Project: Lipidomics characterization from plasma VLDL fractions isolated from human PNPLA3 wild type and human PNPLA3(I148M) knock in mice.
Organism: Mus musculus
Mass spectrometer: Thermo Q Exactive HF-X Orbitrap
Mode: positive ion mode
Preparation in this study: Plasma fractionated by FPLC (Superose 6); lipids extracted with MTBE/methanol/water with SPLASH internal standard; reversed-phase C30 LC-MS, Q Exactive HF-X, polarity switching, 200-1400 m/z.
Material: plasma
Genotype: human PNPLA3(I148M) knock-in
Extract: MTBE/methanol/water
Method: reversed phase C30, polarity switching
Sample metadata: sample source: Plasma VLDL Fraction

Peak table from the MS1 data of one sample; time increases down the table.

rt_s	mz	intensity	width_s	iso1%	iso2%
634	356.285	1.2e5	70	-	-
635	332.331	2.8e5	10	-	-
635	227.212	1.1e5	15	-	-
636	567.492	1.2e5	31	-	-
636	476.307	1.1e5	68	-	-
636	307.249	1.1e5	62	-	-
637	309.228	1.5e5	313	-	-
638	381.341	1.1e5	150	-	-
641	335.256	9.7e4	33	-	-
642	211.169	9.8e4	27	-	-
644	705.591	3.0e5	34	-	-
644	240.153	1.3e5	289	-	-
644	264.181	9.9e4	12	-	-
647	339.374	1.1e5	73	-	-
647	267.193	1.0e5	127	-	-
649	203.150	1.1e5	210	-	-
650	874.558	1.6e5	8	-	-
651	494.477	2.4e5	241	-	-
651	706.595	2.0e5	34	-	-
651	663.641	1.5e5	28	-	-
651	429.319	9.7e4	105	-	-
652	414.270	1.1e5	39	-	-
653	684.613	3.4e5	40	-	-
653	283.213	1.4e5	158	-	-
654	536.166	1.1e5	10	-	-
655	343.224	1.0e5	19	-	-
656	306.031	1.1e5	105	-	-
656	207.149	9.8e4	9	-	-
657	800.592	1.2e5	7	-	-
658	280.176	1.3e5	256	-	-
658	496.385	1.2e5	203	-	-
658	280.097	1.1e5	39	-	-
658	327.202	1.0e5	40	-	-
660	211.144	9.9e4	45	-	-
660	229.105	1.1e5	254	-	-
661	700.235	1.4e5	5	-	-
661	224.150	1.3e5	246	-	-
661	255.145	1.3e5	236	-	-
662	209.165	1.1e5	302	-	-
663	746.676	1.0e5	7	-	-
663	225.196	9.7e4	42	-	-
664	924.271	2.7e5	7	93	85
664	257.136	1.4e5	372	-	-
666	227.212	1.0e5	17	-	-
667	671.609	1.3e5	29	-	-
668	333.240	1.3e5	231	-	-
668	268.102	1.0e5	125	-	-
673	756.555	1.2e5	18	-	-
673	320.036	1.0e5	20	-	-
675	277.202	1.1e5	66	-	-
675	245.172	1.6e5	141	-	-
675	746.677	1.1e5	6	-	-
679	207.085	1.5e5	237	-	-
679	281.160	1.0e5	25	-	-
681	806.571	1.1e5	11	-	-
681	204.134	9.8e4	22	-	-
684	385.293	1.1e5	126	-	-
684	291.254	1.1e5	79	-	-
689	673.530	9.8e4	54	-	-
690	339.139	1.5e5	198	-	-
690	263.187	1.0e5	58	-	-
692	248.124	1.5e5	291	-	-
692	266.139	1.2e5	72	-	-
693	540.536	1.8e5	34	-	-
694	782.570	1.5e5	11	51	-
694	321.264	9.7e4	42	-	-
695	287.183	9.8e4	77	-	-
697	393.339	3.8e5	6	-	-
698	283.188	1.3e5	214	-	-
702	346.347	2.4e5	11	-	-
703	512.301	9.9e4	44	-	-
703	337.138	9.6e4	47	-	-
704	364.305	1.0e5	43	-	-
705	339.214	1.3e5	243	-	-
705	345.047	9.9e4	22	-	-
706	237.135	1.6e5	239	-	-
706	508.582	1.2e5	9	-	-
706	295.224	1.1e5	99	-	-
706	328.285	1.1e5	34	-	-
706	228.146	1.1e5	334	-	-
706	309.167	1.0e5	16	-	-
706	265.127	9.9e4	9	-	-
708	457.277	1.8e5	151	-	-
709	287.147	1.2e5	332	-	-
709	476.307	9.8e4	34	-	-
711	245.136	9.9e4	20	-	-
712	216.146	1.3e5	251	-	-
712	333.240	1.2e5	4	-	-
712	407.335	9.9e4	24	-	-
713	231.094	1.9e5	341	-	-
713	213.171	1.3e5	237	-	-
713	240.190	1.0e5	66	-	-
713	240.171	1.0e5	32	-	-
713	216.160	9.9e4	16	-	-
714	405.126	1.6e5	197	-	-
714	302.234	1.3e5	188	-	-
714	226.099	1.2e5	280	-	-
715	309.203	1.3e5	254	-	-
715	294.228	1.3e5	292	-	-
715	305.029	1.1e5	95	-	-
715	313.117	1.1e5	207	-	-
715	327.202	1.0e5	16	-	-
716	258.156	1.1e5	351	-	-
716	238.166	9.9e4	49	-	-
717	251.125	1.4e5	281	-	-
717	211.093	1.3e5	183	-	-
717	293.209	1.3e5	62	-	-
717	517.257	1.3e5	112	-	-
717	222.135	1.2e5	18	-	-
717	285.298	1.0e5	21	-	-
718	260.135	1.4e5	210	-	-
718	293.197	1.0e5	8	-	-
719	776.574	1.3e5	49	-	-
719	331.209	1.0e5	15	-	-
720	847.605	1.9e5	4	-	-
720	232.112	1.9e5	188	-	-
720	570.548	1.3e5	6	-	-
720	309.131	1.3e5	229	-	-
721	758.678	2.1e5	26	-	-
721	787.710	1.6e5	27	-	-
721	421.352	1.4e5	6	-	-
721	549.482	1.2e5	22	-	-
721	452.358	1.2e5	18	-	-
721	333.240	1.1e5	13	-	-
722	700.637	2.7e5	25	-	-
722	732.689	1.4e5	11	-	-
722	307.249	1.1e5	52	-	-
723	508.582	3.5e5	6	50	-
723	210.160	1.3e5	310	-	-
723	533.541	1.3e5	95	-	-
723	542.427	1.2e5	159	-	-
723	280.097	1.1e5	9	-	-
723	320.036	1.0e5	8	-	-
723	278.160	9.8e4	8	-	-
724	744.702	2.9e5	18	-	-
724	231.159	1.4e5	132	-	-
725	255.218	1.9e5	100	-	-
725	356.285	1.3e5	64	-	-
725	724.706	1.2e5	7	-	-
725	207.149	1.1e5	7	-	-
725	776.697	1.0e5	11	-	-
726	385.293	1.1e5	10	-	-
726	287.147	1.0e5	5	-	-
726	432.239	9.7e4	5	-	-
727	249.171	1.6e5	169	-	-
727	293.270	1.3e5	86	-	-
727	295.213	1.3e5	136	-	-
727	343.224	1.3e5	55	-	-
727	429.319	1.0e5	56	-	-
727	240.190	1.0e5	4	-	-
727	689.524	9.7e4	15	-	-
728	415.212	1.8e5	109	-	-
728	240.171	1.1e5	10	-	-
729	547.400	2.0e5	6	-	-
729	239.080	1.0e5	90	-	-
730	800.726	1.9e5	29	-	-
730	215.176	1.1e5	49	-	-
731	860.765	3.5e5	28	-	-
731	705.591	3.4e5	34	67	-
731	443.183	1.8e5	67	-	-
731	414.270	1.2e5	69	-	-
731	546.286	1.1e5	13	-	-
731	201.124	9.8e4	6	-	-
732	288.922	2.7e5	68	-	-
732	297.122	1.9e5	183	-	-
732	723.708	1.7e5	26	-	-
732	241.070	1.7e5	15	-	-
732	567.492	1.5e5	107	-	-
732	345.188	1.3e5	138	-	-
732	229.105	1.2e5	11	-	-
732	267.193	1.1e5	78	-	-
733	339.345	2.7e5	16	-	-
733	828.552	1.7e5	7	-	-
733	665.603	1.6e5	31	-	-
733	327.300	1.3e5	13	-	-
734	360.324	3.8e5	7	-	-
734	226.952	2.4e5	133	-	-
734	647.646	1.9e5	7	-	-
734	219.145	1.8e5	317	-	-
734	257.172	1.6e5	268	-	-
734	747.567	1.4e5	5	-	-
734	220.935	1.3e5	101	-	-
734	258.156	1.3e5	43	-	-
734	271.177	1.0e5	62	-	-
735	388.801	3.6e5	9	-	-
735	283.080	3.5e5	12	-	-
735	275.123	3.1e5	8	-	-
735	393.422	3.1e5	6	-	-
735	279.106	3.1e5	10	-	-
735	757.621	3.0e5	3	76	-
735	265.091	2.9e5	8	-	-
735	556.531	2.8e5	15	51	-
735	669.621	2.5e5	24	-	-
735	381.298	2.4e5	4	-	-
735	517.257	2.2e5	25	-	-
735	663.640	2.2e5	14	-	-
735	281.122	2.1e5	13	-	-
735	235.130	2.0e5	269	-	-
735	309.203	2.0e5	37	-	-
735	310.235	2.0e5	43	-	-
